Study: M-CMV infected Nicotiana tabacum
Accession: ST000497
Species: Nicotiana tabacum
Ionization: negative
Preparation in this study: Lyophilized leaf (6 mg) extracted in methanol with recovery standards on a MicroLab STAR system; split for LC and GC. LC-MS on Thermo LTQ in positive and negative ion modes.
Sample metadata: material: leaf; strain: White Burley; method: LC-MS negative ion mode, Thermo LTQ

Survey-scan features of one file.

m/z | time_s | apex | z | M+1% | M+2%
367.5 | 339 | 1.4e4 | 1 | 23 | -
406.6 | 339 | 1.3e4 | 1 | 31 | -
349.2 | 339 | 1.2e5 | 1 | 22 | 6
347.4 | 339 | 3.6e4 | - | - | -
302.6 | 339 | 2.7e4 | 1 | 28 | -
476.6 | 339 | 1.6e4 | 1 | 38 | -
299.4 | 339 | 1.2e4 | 1 | 34 | -
858.1 | 339 | 8.6e3 | - | - | -
499.5 | 339 | 8.3e3 | - | - | -
301.5 | 339 | 7.9e3 | - | - | -
661.8 | 339 | 7.3e3 | - | - | -
219.3 | 340 | 1.4e5 | 1 | 16 | 2
380.1 | 340 | 1.8e4 | - | - | -
923.6 | 340 | 4.0e4 | 1 | 78 | -
940.6 | 340 | 1.5e4 | - | - | -
379.4 | 340 | 8.2e3 | - | - | -
336.5 | 340 | 1.5e5 | 1 | 28 | 3
412.0 | 340 | 9.7e4 | 1 | 25 | 3
937.5 | 340 | 7.4e4 | 1 | 81 | -
398.1 | 340 | 4.2e4 | 1 | 31 | -
397.6 | 340 | 1.5e4 | - | - | -
657.1 | 340 | 8.1e3 | - | - | -
392.9 | 340 | 7.8e3 | - | - | -
269.3 | 341 | 4.8e4 | 1 | 16 | -
410.7 | 341 | 7.5e3 | - | - | -
459.6 | 341 | 1.4e4 | - | - | -
295.5 | 341 | 1.0e4 | 1 | 32 | -
513.3 | 342 | 6.0e4 | 1 | 34 | -
816.1 | 342 | 4.7e4 | - | - | -
937.0 | 342 | 2.6e4 | - | - | -
817.8 | 342 | 1.7e4 | 1 | 82 | -
594.2 | 342 | 1.5e4 | 1 | 50 | -
939.6 | 342 | 3.5e4 | - | - | -
186.1 | 342 | 2.8e4 | - | - | -
358.2 | 342 | 1.2e4 | - | - | -
773.4 | 342 | 1.5e6 | 1 | 38 | 12
184.1 | 342 | 1.1e4 | - | - | -
373.6 | 342 | 7.5e3 | - | - | -
772.8 | 343 | 2.5e5 | - | - | -
816.9 | 343 | 5.7e4 | - | - | -
820.7 | 343 | 2.2e4 | - | - | -
499.6 | 343 | 1.4e4 | 1 | 32 | -
815.3 | 343 | 1.2e4 | - | - | -
646.8 | 343 | 3.2e4 | - | - | -
814.8 | 343 | 9.4e3 | - | - | -
652.8 | 344 | 8.5e3 | - | - | -
711.1 | 344 | 4.3e4 | 1 | 47 | -
821.7 | 344 | 1.1e4 | - | - | -
697.2 | 344 | 1.0e4 | - | - | -
339.5 | 344 | 9.6e3 | 1 | 27 | -
395.1 | 345 | 1.8e4 | - | - | -
653.5 | 345 | 1.6e4 | 1 | 33 | -
350.9 | 345 | 7.8e3 | - | - | -
599.5 | 345 | 2.3e4 | 1 | 25 | 12
819.7 | 345 | 4.6e4 | - | - | -
649.8 | 345 | 9.1e3 | - | - | -
318.6 | 346 | 3.5e6 | 1 | 19 | 3
317.9 | 346 | 1.5e6 | - | - | -
637.7 | 346 | 2.7e5 | 1 | 30 | 7
636.8 | 346 | 1.2e5 | - | - | -
664.5 | 346 | 2.1e4 | 1 | 65 | 22
634.8 | 346 | 1.8e4 | - | - | -
594.1 | 346 | 1.6e4 | 1 | 52 | -
764.6 | 346 | 1.6e4 | - | - | -
92.3 | 346 | 1.5e4 | - | - | -
650.8 | 346 | 8.7e3 | 1 | 66 | -
722.7 | 346 | 8.7e3 | 1 | 65 | -
316.9 | 346 | 1.9e5 | - | - | -
635.8 | 346 | 4.2e4 | - | - | -
315.9 | 346 | 2.0e4 | - | - | -
659.1 | 346 | 1.2e4 | - | - | -
703.6 | 346 | 1.2e4 | 1 | 39 | -
667.2 | 346 | 1.1e4 | - | - | -
452.5 | 347 | 1.4e4 | 1 | 27 | -
791.7 | 347 | 1.1e4 | - | - | -
743.6 | 347 | 2.9e4 | - | - | -
544.3 | 347 | 7.8e3 | 1 | 49 | -
561.7 | 348 | 2.2e4 | - | - | -
647.8 | 348 | 1.8e4 | - | - | -
395.0 | 348 | 1.4e4 | 1 | 34 | -
394.4 | 348 | 1.1e4 | - | - | -
283.3 | 348 | 2.9e6 | 1 | 19 | 3
567.1 | 348 | 1.6e5 | 1 | 28 | 4
641.1 | 348 | 2.1e4 | 1 | 35 | 11
629.2 | 348 | 2.0e4 | - | - | -
314.2 | 348 | 1.7e4 | 1 | 32 | -
729.3 | 348 | 1.3e4 | 1 | 53 | -
829.7 | 348 | 1.0e4 | - | - | -
615.2 | 348 | 9.7e3 | 1 | 30 | 28
712.7 | 349 | 2.5e4 | - | - | -
718.7 | 349 | 2.1e4 | - | - | -
585.1 | 349 | 1.9e4 | - | - | -
731.5 | 349 | 9.3e3 | - | - | -
662.7 | 349 | 7.5e3 | - | - | -
669.1 | 349 | 7.3e3 | - | - | -
659.4 | 349 | 9.3e4 | 1 | 26 | -
301.0 | 349 | 5.8e4 | - | - | -
227.3 | 349 | 3.6e4 | 1 | 23 | -
648.8 | 349 | 1.6e4 | - | - | -
685.5 | 349 | 1.6e4 | 1 | 54 | -
658.5 | 349 | 1.5e4 | - | - | -
653.5 | 349 | 9.5e3 | - | - | -
329.3 | 349 | 7.7e3 | - | - | -
345.4 | 350 | 4.8e5 | 1 | 26 | -
445.5 | 350 | 1.8e5 | 1 | 37 | 14
559.7 | 350 | 8.5e4 | 1 | 47 | -
759.7 | 350 | 4.8e4 | 1 | 66 | 30
517.6 | 350 | 2.5e4 | 1 | 50 | -
857.7 | 350 | 7.4e3 | - | - | -
429.0 | 350 | 5.8e4 | 1 | 29 | -
385.0 | 350 | 3.4e4 | 1 | 34 | 9
789.6 | 350 | 1.8e4 | 1 | 69 | -
874.8 | 350 | 1.6e4 | - | - | -
748.4 | 350 | 1.1e4 | - | - | -
403.4 | 351 | 1.2e5 | - | - | -
428.3 | 351 | 2.6e4 | - | - | -
311.5 | 351 | 1.8e4 | 1 | 27 | 15
433.6 | 351 | 8.6e3 | - | - | -
357.1 | 351 | 5.7e5 | 1 | 21 | 5
713.7 | 351 | 1.5e4 | - | - | -
689.3 | 351 | 1.4e4 | - | - | -
418.5 | 351 | 1.1e4 | - | - | -
714.5 | 351 | 1.1e4 | - | - | -
375.3 | 351 | 1.1e4 | 1 | 30 | -
92.1 | 351 | 1.1e4 | - | - | -
417.5 | 351 | 1.1e4 | - | - | -
309.5 | 351 | 1.1e4 | - | - | -
742.9 | 351 | 9.3e3 | - | - | -
671.5 | 351 | 8.5e3 | - | - | -
599.4 | 351 | 8.3e3 | - | - | -
419.3 | 351 | 7.2e3 | - | - | -
400.9 | 351 | 1.1e6 | 1 | 16 | -
356.4 | 351 | 1.3e5 | - | - | -
135.0 | 351 | 8.5e4 | 1 | 6 | -
715.2 | 351 | 7.9e4 | 1 | 42 | -
90.9 | 351 | 6.5e4 | - | - | -
399.7 | 351 | 5.7e4 | - | - | -
717.7 | 351 | 4.6e4 | - | - | -
398.8 | 351 | 2.1e4 | - | - | -
432.8 | 351 | 1.6e4 | - | - | -
788.9 | 351 | 1.2e4 | - | - | -
513.3 | 352 | 1.2e4 | - | - | -
374.8 | 352 | 9.4e3 | - | - | -
745.3 | 353 | 2.5e5 | 1 | 43 | 12
659.8 | 353 | 2.2e4 | - | - | -
873.7 | 354 | 2.0e4 | - | - | -
620.8 | 354 | 1.4e4 | 1 | 49 | -
297.5 | 354 | 9.3e3 | - | - | -
570.1 | 355 | 3.2e4 | - | - | -
480.4 | 356 | 1.3e5 | 1 | 38 | 7
542.0 | 356 | 4.3e4 | 1 | 32 | 7
763.7 | 356 | 2.8e4 | 1 | 44 | -
352.9 | 356 | 1.6e4 | - | - | -
506.7 | 356 | 7.9e3 | - | - | -
873.1 | 356 | 7.9e3 | - | - | -
397.0 | 356 | 3.0e4 | - | - | -
353.3 | 356 | 1.5e4 | 1 | 27 | -
555.8 | 356 | 1.2e4 | - | - | -
541.1 | 356 | 8.6e3 | - | - | -
762.9 | 356 | 8.3e3 | - | - | -
669.5 | 358 | 5.7e4 | 1 | 42 | -
599.3 | 358 | 3.7e4 | 1 | 44 | 10
396.9 | 360 | 2.9e4 | 1 | 23 | -
353.0 | 360 | 2.5e4 | 1 | 17 | -
279.4 | 360 | 1.1e4 | 1 | 22 | -
383.5 | 360 | 8.0e3 | 1 | 28 | -
172.4 | 361 | 7.8e3 | - | - | -
907.4 | 362 | 1.1e4 | 1 | 56 | -
173.0 | 363 | 2.8e4 | - | - | -
845.7 | 364 | 7.4e3 | - | - | -
843.7 | 364 | 1.0e4 | 1 | 57 | -
837.6 | 365 | 6.9e4 | 1 | 53 | 20
350.8 | 365 | 7.3e3 | 1 | 30 | -
695.5 | 365 | 7.2e4 | 1 | 46 | 13
721.7 | 365 | 3.7e4 | 1 | 49 | 15
124.0 | 366 | 4.6e4 | - | - | -
873.7 | 366 | 2.0e4 | - | - | -
875.7 | 366 | 1.6e4 | - | - | -
939.4 | 366 | 1.3e4 | 1 | 49 | -
773.7 | 366 | 8.8e3 | - | - | -
743.6 | 366 | 2.8e4 | 1 | 48 | 20
742.9 | 367 | 8.3e3 | - | - | -
372.3 | 367 | 2.5e4 | - | - | -
671.6 | 367 | 1.1e4 | 1 | 56 | -
372.9 | 368 | 1.7e5 | 1 | 14 | -
329.1 | 368 | 8.2e4 | 1 | 25 | -
179.0 | 368 | 8.2e4 | - | - | -
328.4 | 368 | 1.8e4 | - | - | -
311.4 | 369 | 3.8e4 | 1 | 25 | -
693.5 | 370 | 4.2e4 | 1 | 47 | -
835.7 | 370 | 8.0e3 | 1 | 59 | -
741.5 | 370 | 4.5e4 | 1 | 41 | -
280.4 | 371 | 1.4e4 | - | - | -
938.5 | 372 | 7.2e3 | - | - | -
719.6 | 373 | 2.1e4 | 1 | 45 | -
923.6 | 373 | 1.2e4 | 1 | 58 | -
372.9 | 373 | 2.2e6 | 1 | 14 | 3
329.1 | 373 | 1.2e6 | 1 | 19 | -
255.3 | 373 | 5.8e5 | 1 | 17 | 2
659.2 | 373 | 2.2e5 | 1 | 50 | 13
135.0 | 373 | 1.9e5 | 1 | 5 | -
817.7 | 373 | 1.8e5 | 1 | 53 | 23
91.0 | 373 | 1.3e5 | 1 | 10 | -
404.5 | 373 | 4.9e4 | - | - | -
888.7 | 373 | 1.0e4 | 1 | 54 | -
365.3 | 373 | 9.9e3 | - | - | -
367.4 | 373 | 9.0e3 | - | - | -
166.1 | 373 | 8.9e3 | - | - | -
167.1 | 373 | 7.9e3 | - | - | -
328.4 | 374 | 2.0e5 | - | - | -
370.6 | 374 | 1.7e4 | - | - | -
327.5 | 374 | 1.4e4 | - | - | -
941.4 | 374 | 1.0e4 | 1 | 46 | -
815.7 | 374 | 1.2e5 | 1 | 56 | -
699.6 | 374 | 1.0e4 | 1 | 45 | -
793.7 | 375 | 1.1e4 | 1 | 60 | -
144.9 | 376 | 4.4e4 | - | - | -
161.0 | 380 | 2.4e4 | - | - | -
92.9 | 383 | 4.0e4 | - | - | -
92.2 | 387 | 9.0e3 | - | - | -
